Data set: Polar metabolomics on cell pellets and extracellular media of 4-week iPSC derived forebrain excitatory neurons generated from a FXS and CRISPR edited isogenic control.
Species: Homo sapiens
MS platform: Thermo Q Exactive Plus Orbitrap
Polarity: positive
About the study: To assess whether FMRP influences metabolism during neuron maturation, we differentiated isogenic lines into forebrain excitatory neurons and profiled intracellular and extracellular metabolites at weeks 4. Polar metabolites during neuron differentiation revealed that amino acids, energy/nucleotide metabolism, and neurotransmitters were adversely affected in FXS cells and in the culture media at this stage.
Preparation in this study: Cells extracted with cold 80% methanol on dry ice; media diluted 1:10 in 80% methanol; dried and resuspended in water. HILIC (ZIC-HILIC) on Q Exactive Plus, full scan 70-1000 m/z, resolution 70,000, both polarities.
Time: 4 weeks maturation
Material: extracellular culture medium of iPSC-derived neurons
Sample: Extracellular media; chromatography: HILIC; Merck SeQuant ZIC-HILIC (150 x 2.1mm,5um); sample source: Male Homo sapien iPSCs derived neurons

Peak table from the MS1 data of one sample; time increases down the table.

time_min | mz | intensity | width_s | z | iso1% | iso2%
1.55 | 93.045 | 4.8e4 | 13 | - | - | -
1.55 | 146.101 | 3.9e4 | 21 | - | - | -
1.58 | 153.085 | 5.9e4 | 104 | - | - | -
1.58 | 302.196 | 4.9e4 | 23 | - | - | -
1.58 | 214.217 | 4.7e4 | 7 | - | - | -
1.58 | 198.087 | 4.3e4 | 20 | - | - | -
1.60 | 174.077 | 5.2e4 | 9 | - | - | -
1.60 | 85.051 | 5.2e4 | 16 | - | - | -
1.60 | 168.102 | 4.8e4 | 26 | - | - | -
1.60 | 171.088 | 4.0e4 | 11 | - | - | -
1.62 | 176.101 | 5.7e4 | 80 | - | - | -
1.62 | 231.135 | 4.3e4 | 20 | - | - | -
1.62 | 290.269 | 3.8e4 | 9 | - | - | -
1.62 | 261.110 | 3.8e4 | 13 | - | - | -
1.65 | 163.133 | 7.4e4 | 77 | - | - | -
1.65 | 532.439 | 6.5e4 | 110 | - | - | -
1.67 | 147.055 | 5.7e4 | 26 | - | - | -
1.67 | 209.060 | 5.4e4 | 21 | - | - | -
1.67 | 123.081 | 4.6e4 | 13 | - | - | -
1.67 | 258.243 | 3.7e4 | 7 | - | - | -
1.69 | 215.103 | 6.1e4 | 23 | - | - | -
1.69 | 129.139 | 5.0e4 | 13 | - | - | -
1.69 | 129.055 | 4.4e4 | 13 | - | - | -
1.69 | 259.190 | 3.9e4 | 14 | - | - | -
1.74 | 144.077 | 1.8e5 | 123 | - | - | -
1.74 | 210.197 | 7.2e4 | 62 | - | - | -
1.74 | 453.343 | 5.5e4 | 57 | - | - | -
1.77 | 85.077 | 6.7e5 | 122 | - | - | -
1.77 | 126.103 | 4.4e5 | 89 | - | - | -
1.77 | 211.181 | 2.4e5 | 47 | - | - | -
1.77 | 144.113 | 7.7e4 | 23 | - | - | -
1.77 | 246.134 | 5.5e4 | 24 | - | - | -
1.77 | 206.067 | 5.3e4 | 20 | - | - | -
1.77 | 211.119 | 4.5e4 | 13 | - | - | -
1.79 | 177.114 | 2.4e5 | 123 | - | - | -
1.79 | 178.098 | 1.7e5 | 119 | - | - | -
1.79 | 131.082 | 1.7e5 | 116 | - | - | -
1.79 | 185.201 | 1.1e5 | 26 | - | - | -
1.79 | 428.275 | 6.6e4 | 49 | - | - | -
1.79 | 169.072 | 6.0e4 | 23 | - | - | -
